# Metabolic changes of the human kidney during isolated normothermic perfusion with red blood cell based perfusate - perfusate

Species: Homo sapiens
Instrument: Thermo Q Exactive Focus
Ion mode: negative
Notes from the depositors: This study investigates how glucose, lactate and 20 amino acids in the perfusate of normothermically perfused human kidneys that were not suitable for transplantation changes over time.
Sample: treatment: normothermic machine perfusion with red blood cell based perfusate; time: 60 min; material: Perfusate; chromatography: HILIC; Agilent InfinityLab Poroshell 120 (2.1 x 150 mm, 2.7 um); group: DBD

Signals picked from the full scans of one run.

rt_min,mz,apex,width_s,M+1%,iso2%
3.60,240.910,3.0e4,17,-,-
3.61,288.922,2.3e5,38,-,-
3.61,173.968,1.2e5,15,-,-
3.61,188.093,3.3e4,31,-,-
3.61,184.005,1.9e5,14,-,-
3.61,150.886,1.6e5,48,-,-
3.61,154.881,7.1e4,37,-,-
3.61,229.119,6.1e4,45,-,-
3.61,236.092,5.7e4,13,-,-
3.61,183.934,5.6e4,8,-,-
3.61,267.036,4.8e4,14,-,-
3.61,162.931,3.8e4,17,-,-
3.62,149.025,6.2e4,30,-,-
3.62,108.902,8.7e4,123,-,-
3.63,270.797,4.4e4,28,-,-
3.63,243.135,3.7e4,35,-,-
3.63,363.048,3.5e4,14,-,-
3.63,161.935,2.5e5,32,-,-
3.63,134.853,6.1e4,9,-,-
3.64,152.883,1.8e5,47,-,-
3.64,201.983,5.8e4,14,-,-
3.64,497.927,3.3e4,23,-,-
3.64,196.020,3.0e4,20,-,-
3.65,134.937,6.4e4,4,-,-
3.65,204.942,5.2e4,12,-,-
3.65,265.039,4.6e4,15,-,-
3.66,342.025,4.3e4,16,-,-
3.67,333.040,2.1e5,24,9,-
3.67,226.996,1.7e5,95,10,-
3.67,210.842,6.7e4,33,-,-
3.67,208.845,5.3e4,30,-,-
3.67,344.022,3.8e4,11,-,-
3.67,266.803,3.8e4,23,-,-
3.68,160.043,2.6e5,19,-,-
3.68,337.034,7.0e4,23,-,-
3.68,268.801,5.7e4,25,-,-
3.68,212.839,3.5e4,27,-,-
3.69,157.976,5.1e4,17,-,-
3.69,236.799,3.4e4,23,-,-
3.69,167.048,8.4e4,30,-,-
3.69,202.108,5.2e4,18,-,-
3.71,151.028,5.2e4,16,-,-
3.71,204.066,3.4e4,22,-,-
3.71,112.019,3.1e4,11,-,-
3.71,132.075,2.6e5,21,-,-
3.71,323.057,1.0e5,34,-,-
3.71,439.969,5.9e4,35,-,-
3.71,162.934,5.8e4,29,-,-
3.71,230.801,3.8e4,24,-,-
3.72,263.084,9.2e4,28,-,-
3.72,209.999,3.8e4,25,-,-
3.72,234.802,3.6e4,15,-,-
3.72,152.035,3.0e4,84,-,-
3.72,162.940,4.1e4,55,-,-
3.73,157.050,5.4e4,45,-,-
3.73,173.081,3.2e4,42,-,-
3.73,232.801,2.9e4,19,-,-
3.74,170.082,3.0e4,27,-,-
3.74,167.836,4.7e4,7,-,-
3.74,187.051,3.8e4,87,-,-
3.75,169.045,3.0e4,33,-,-
3.75,231.802,3.2e4,17,-,-
3.76,335.037,2.0e5,26,-,-
3.76,437.972,5.8e4,32,-,-
3.76,360.059,3.1e4,20,-,-
3.76,313.944,3.1e4,16,-,-
3.77,382.010,1.2e5,49,13,-
3.77,297.063,6.8e4,25,-,-
3.77,228.993,6.5e4,33,-,-
3.78,247.990,3.6e4,34,-,-
3.79,134.853,6.7e4,2,-,-
3.80,138.890,1.4e5,60,-,-
3.80,214.021,7.3e4,43,-,-
3.80,261.822,5.1e4,26,-,-
3.80,380.013,1.7e5,47,14,-
3.81,189.113,6.3e4,30,-,-
3.81,157.027,3.9e4,34,-,-
3.82,257.820,4.6e4,24,-,-
3.83,299.060,5.0e4,24,-,-
3.84,134.936,6.7e4,2,-,-
3.84,151.040,4.1e4,86,-,-
3.84,384.007,3.3e4,40,-,-
3.85,112.019,4.0e4,10,-,-
3.88,174.023,9.7e4,33,-,-
3.90,255.822,4.0e4,23,-,-
3.90,263.817,3.7e4,21,-,-
3.91,84.009,2.3e5,109,-,-
3.91,134.937,6.1e4,4,-,-
3.91,157.036,4.1e4,24,-,-
3.91,112.084,3.8e4,5,-,-
3.92,113.048,1.4e5,31,-,-
3.92,192.033,1.0e5,40,-,-
3.92,258.821,4.6e4,21,-,-
3.93,114.056,4.6e4,35,-,-
3.93,259.820,4.4e4,24,-,-
3.93,110.036,3.7e4,37,-,-
3.93,118.899,3.0e4,81,-,-
3.94,134.853,6.8e4,3,-,-
3.94,126.031,5.8e4,28,-,-
3.94,112.020,4.0e4,11,-,-
3.96,134.936,7.0e4,3,-,-
3.96,112.083,4.3e4,13,-,-
3.97,155.865,7.8e4,49,-,-
4.00,181.071,8.4e4,32,-,-
4.00,177.905,7.5e4,57,-,-
4.01,325.055,3.4e4,3,-,-
4.02,119.985,3.7e4,45,-,-
4.02,295.819,3.1e4,30,-,-
4.03,211.977,1.9e5,30,-,-
4.05,172.072,1.1e5,29,-,-
4.05,117.056,1.9e5,45,-,-
4.06,158.057,3.5e4,23,-,-
4.07,134.853,5.8e4,12,-,-
4.08,407.032,6.2e4,70,-,-
4.10,112.020,4.2e4,12,-,-
4.10,105.019,3.6e4,3,-,-
4.11,174.887,8.5e4,56,-,-
4.11,112.084,3.0e4,3,-,-
4.13,121.944,1.7e5,60,-,-
4.13,176.884,3.1e4,38,-,-
4.14,153.868,1.2e5,50,-,-
4.14,179.902,5.3e4,55,-,-
4.14,124.984,5.0e4,49,-,-
4.15,134.937,5.5e4,11,-,-
4.15,105.019,4.2e4,3,-,-
4.16,199.038,2.3e5,69,-,-
4.17,193.854,3.8e4,95,-,-
4.18,214.027,2.5e5,54,-,-
4.19,216.024,8.6e4,46,-,-
4.19,105.019,4.6e4,4,-,-
4.19,148.970,3.5e4,64,-,-
4.21,204.924,3.7e4,64,-,-
4.21,134.061,6.8e4,49,-,-
4.22,201.035,8.8e4,30,-,-
4.28,191.858,6.6e4,106,-,-
4.28,330.918,9.8e4,34,26,49
4.29,134.937,3.9e4,10,-,-
4.32,134.854,3.5e4,3,-,-
4.35,404.014,4.7e4,80,-,-
4.36,241.046,1.1e5,24,-,-
4.38,189.861,9.7e4,98,-,-
4.40,226.057,5.4e4,43,-,-
4.42,277.976,4.7e4,18,-,-
4.42,96.986,8.8e4,289,-,-
4.42,81.046,6.5e4,242,-,-
4.43,236.009,3.2e4,25,-,-
4.45,210.088,1.4e5,249,-,-
4.46,316.889,7.4e4,62,-,-
4.46,254.015,4.6e4,53,-,-
4.47,303.050,5.0e4,50,-,-
4.49,196.903,4.7e4,62,-,-
4.52,123.056,2.1e5,344,-,-
4.55,268.076,4.4e4,47,-,-
4.58,147.004,5.0e4,76,-,-
4.59,330.069,3.0e4,42,-,-
4.61,163.061,5.0e4,39,-,-
4.67,201.906,7.5e4,85,-,-
4.67,357.937,3.6e4,56,-,-
4.67,175.098,3.4e4,97,-,-
4.70,243.062,1.2e5,52,-,-
4.71,223.082,2.7e5,44,-,-
4.77,127.001,1.4e5,41,-,-
4.82,127.001,1.4e5,3,-,-
4.85,181.050,3.5e4,45,-,-
4.91,127.001,1.3e5,3,-,-
4.93,127.001,1.4e5,22,-,-
4.93,172.958,5.1e4,49,-,-
4.95,183.934,9.5e4,140,-,-
4.95,137.072,4.5e4,261,-,-
4.95,176.983,3.9e4,41,-,-
4.95,99.006,4.8e4,60,-,-
4.96,332.083,5.8e4,57,-,-
4.97,105.017,3.4e4,38,-,-
5.11,216.880,1.5e5,155,-,-
5.14,115.040,1.4e5,51,-,-
5.14,89.047,8.0e4,4,-,-
5.14,218.876,8.0e4,155,-,-
5.19,220.873,3.3e4,38,-,-
5.21,147.066,1.2e5,65,-,-
5.21,89.046,1.3e5,4,-,-
5.22,89.001,1.2e5,7,-,-
5.25,180.078,5.6e4,251,-,-
5.25,189.040,3.1e4,75,-,-
5.26,248.080,3.1e4,3,-,-
5.26,157.011,9.5e4,109,-,-
5.26,194.093,5.7e4,251,-,-
5.28,89.041,3.5e4,9,-,-
5.29,89.006,3.2e4,2,-,-
5.29,151.042,4.3e4,11,-,-
5.31,215.074,3.1e4,47,-,-
5.33,89.001,7.6e4,2,-,-
5.33,89.001,1.7e5,7,-,-
5.34,118.927,5.3e4,9,-,-
5.35,221.104,2.0e5,282,-,-
5.35,89.047,1.8e5,2,-,-
5.35,377.113,6.2e4,45,-,-
5.35,92.034,3.5e4,2,-,-
5.35,235.120,6.0e4,242,-,-
5.36,188.949,2.0e5,51,-,-
5.36,89.046,2.0e5,2,-,-
5.36,161.108,1.1e5,272,-,-
5.36,201.122,8.9e4,326,-,-
5.36,162.982,6.8e4,486,-,-
5.38,89.047,1.6e5,3,-,-
5.38,89.006,3.8e4,7,-,-
5.39,148.096,1.1e5,282,-,-
5.39,92.034,3.6e4,2,-,-
5.39,209.129,3.4e4,235,-,-
5.39,187.107,2.3e5,458,-,-
5.39,287.989,4.9e4,37,-,-
5.39,126.998,4.0e4,37,-,-
5.39,224.104,3.2e4,146,-,-
5.39,254.220,2.9e4,2,-,-
5.40,186.972,3.9e4,14,-,-
5.42,89.002,2.1e5,7,-,-
5.43,151.042,5.6e4,13,-,-
5.43,249.078,3.6e4,3,-,-
5.43,258.996,3.8e4,27,-,-
5.43,91.031,3.2e4,33,-,-
5.44,145.077,1.3e5,268,14,-
5.44,141.923,3.0e4,82,-,-
5.46,89.046,2.1e5,4,-,-
5.47,158.956,9.0e4,251,-,-
5.47,313.051,6.5e4,45,-,-
5.48,213.949,3.8e4,37,-,-
5.48,173.006,3.2e4,7,-,-
5.48,89.047,2.4e5,3,-,-
5.48,89.003,1.2e5,2,-,-
5.48,125.001,1.0e5,51,-,-
5.49,115.021,2.6e5,64,-,-
5.49,174.040,5.6e4,35,-,-
5.49,239.103,4.3e4,41,-,-
5.49,221.012,4.0e4,25,-,-
5.49,89.006,3.0e4,3,-,-
5.50,270.975,4.0e4,26,-,-
5.50,189.046,2.0e5,39,-,-
5.50,925.705,3.8e4,34,-,-
5.51,253.119,6.2e4,35,-,-
5.51,346.944,3.0e4,17,-,-
5.51,92.034,3.8e4,4,-,-
5.52,234.820,4.1e4,24,-,-
5.53,134.030,3.1e4,25,-,-
5.54,89.047,2.0e5,4,-,-
5.54,135.045,4.8e4,116,-,-
5.54,172.088,1.3e5,448,-,-
5.54,217.012,8.1e4,44,-,-
5.54,145.050,6.9e4,74,-,-
5.54,118.005,5.2e4,292,-,-
5.54,276.135,5.0e4,17,-,-
5.54,92.034,4.3e4,1,-,-
5.54,89.043,3.6e4,4,-,-
5.55,89.041,4.9e4,6,-,-
5.56,151.042,5.4e4,2,-,-
5.58,164.091,5.5e4,223,-,-
5.58,161.072,4.3e4,261,-,-
5.58,228.942,4.1e4,49,-,-
5.61,288.986,1.6e5,48,-,-
5.61,167.837,1.4e5,156,-,-
5.61,175.124,7.3e4,269,-,-
5.61,251.115,6.3e4,37,-,-
5.61,192.998,4.4e4,31,-,-
5.61,205.052,4.2e4,32,-,-
5.61,187.111,3.4e4,4,-,-
5.61,241.092,3.2e4,24,-,-
5.61,135.027,9.2e4,44,-,-
5.62,214.946,1.6e5,48,-,-
5.62,115.921,1.4e5,95,-,-
5.62,126.905,4.4e4,259,-,-
5.62,211.008,4.2e4,51,-,-
5.62,333.131,3.5e4,24,-,-
5.62,231.048,3.4e4,39,-,-
5.62,181.060,3.1e4,33,-,-
5.63,151.061,1.5e5,64,-,-
5.63,150.111,3.0e4,30,-,-
5.63,114.024,5.3e4,40,-,-
5.63,118.927,5.2e4,11,-,-
5.63,92.034,4.6e4,4,-,-
5.64,89.002,2.2e5,4,-,-
5.64,186.973,4.0e4,11,-,-
5.64,173.829,3.1e4,17,-,-
5.65,174.002,2.4e5,67,-,-
5.65,163.008,4.0e4,140,-,-
5.65,213.186,3.2e4,21,-,-
5.65,169.834,1.7e5,158,-,-
5.65,171.831,8.5e4,157,-,-
5.65,213.004,5.3e4,53,-,-
5.65,211.082,3.6e4,33,-,-
5.66,292.923,5.7e4,29,-,-
5.66,172.030,5.8e4,50,-,-
5.67,89.047,2.2e5,6,-,-
5.67,89.001,1.2e5,2,-,-
5.67,147.056,3.7e4,71,-,-
5.67,243.968,1.1e5,47,-,-
5.68,162.913,5.5e4,112,-,-
5.68,319.152,4.6e4,219,-,-
5.68,392.959,3.5e4,43,-,-
5.68,186.975,3.4e4,14,-,-
5.68,378.106,3.3e4,5,-,-
5.69,174.056,3.2e4,20,-,-
5.70,151.042,5.4e4,9,-,-
5.70,151.026,5.1e4,10,-,-
5.71,148.980,1.2e5,65,-,-
5.71,237.005,4.8e4,35,-,-
5.71,191.107,4.1e4,154,-,-
5.72,92.034,5.5e4,2,-,-
5.72,119.069,3.0e4,13,-,-
5.72,179.034,4.2e4,32,-,-
5.74,241.030,3.4e4,54,-,-
5.75,192.078,4.4e4,239,-,-
5.76,151.042,5.0e4,3,-,-
5.76,215.138,4.6e4,370,-,-
5.77,132.035,5.5e4,90,-,-
5.77,118.927,4.8e4,40,-,-
5.78,89.047,1.9e5,7,-,-
5.79,89.001,1.0e5,2,-,-
5.79,160.954,8.7e4,278,-,-
5.80,151.042,4.6e4,2,-,-
5.80,89.042,4.6e4,4,-,-
5.80,185.154,3.6e4,37,-,-
5.80,89.006,3.5e4,5,-,-
5.80,89.003,8.0e4,6,-,-
5.83,151.042,5.7e4,2,-,-
5.83,186.923,3.9e4,49,-,-
5.83,89.001,7.7e4,2,-,-
5.84,129.017,1.0e5,100,-,-
5.84,89.002,2.0e5,11,-,-
5.84,349.074,1.8e5,203,11,-
5.87,151.042,4.8e4,2,-,-
5.88,142.051,4.1e4,46,-,-
5.88,89.047,1.6e5,3,-,-
5.89,92.034,5.0e4,8,-,-
5.90,133.031,2.0e5,97,-,-
5.90,159.075,8.0e4,294,-,-
5.90,89.001,1.3e5,1,-,-
5.92,89.047,1.5e5,2,-,-
5.94,89.002,1.4e5,3,-,-
5.94,151.042,4.2e4,28,-,-
5.95,89.047,1.3e5,2,-,-
5.96,92.034,3.9e4,2,-,-
5.97,139.016,3.0e4,5,-,-
5.98,83.025,3.0e4,15,-,-
5.99,92.034,3.8e4,3,-,-
6.00,89.001,1.3e5,3,-,-
6.01,89.047,1.2e5,3,-,-
6.04,89.046,1.3e5,7,-,-
6.06,89.047,1.3e5,5,-,-
6.08,150.075,4.0e4,264,-,-
6.11,210.124,3.0e4,34,-,-
6.12,89.002,1.1e5,4,-,-
6.12,132.012,9.0e4,50,-,-
6.14,160.061,6.4e4,66,-,-
6.18,297.153,3.1e4,41,-,-
6.19,89.002,1.0e5,4,-,-
6.19,177.038,3.0e4,53,-,-
6.20,125.900,3.0e4,10,-,-
6.21,134.080,4.0e4,214,-,-
6.23,195.048,4.1e4,76,-,-
6.24,89.002,8.8e4,4,-,-
6.26,125.900,3.0e4,6,-,-
6.29,89.046,9.6e4,7,-,-
6.29,155.874,5.2e4,124,-,-
6.32,263.103,2.6e5,46,-,-
6.34,92.034,4.9e4,22,-,-
6.34,264.107,3.8e4,39,-,-
6.35,125.900,3.0e4,3,-,-
6.39,89.002,8.6e4,2,-,-
6.42,89.047,8.2e4,8,-,-
6.43,326.099,6.4e4,41,-,-
6.45,125.900,3.0e4,7,-,-
6.52,89.001,6.1e4,1,-,-
6.52,131.061,4.4e4,227,-,-
6.54,89.002,6.8e4,2,-,-
6.57,125.900,3.0e4,4,-,-
6.58,171.947,7.8e4,95,-,-
6.58,118.927,4.7e4,37,-,-
6.60,200.061,3.4e4,38,-,-
6.60,201.057,1.4e5,48,-,-
6.60,247.892,3.1e4,55,-,-
6.62,285.270,3.5e4,85,-,-
6.69,89.001,6.1e4,10,-,-
6.70,89.046,5.6e4,5,-,-
6.72,245.894,2.0e5,144,-,-
6.79,104.043,4.9e4,43,-,-
6.79,218.852,3.5e4,164,-,-
6.81,89.047,5.1e4,4,-,-
6.84,89.046,5.0e4,4,-,-
6.84,89.001,4.9e4,6,-,-
6.85,217.854,1.3e5,181,-,-
6.88,214.859,6.0e4,176,-,-
6.89,217.878,3.0e4,96,-,-
6.92,176.983,3.4e4,80,-,-
7.05,89.047,4.0e4,12,-,-
7.05,554.346,4.9e4,29,35,-
7.10,194.856,3.1e4,90,-,-
7.11,83.033,6.2e4,209,-,-
7.16,187.051,3.3e4,28,-,-
7.18,89.002,3.9e4,19,-,-
7.21,119.000,3.0e4,22,-,-
7.23,164.839,4.0e4,23,-,-
7.23,162.842,3.5e4,37,-,-
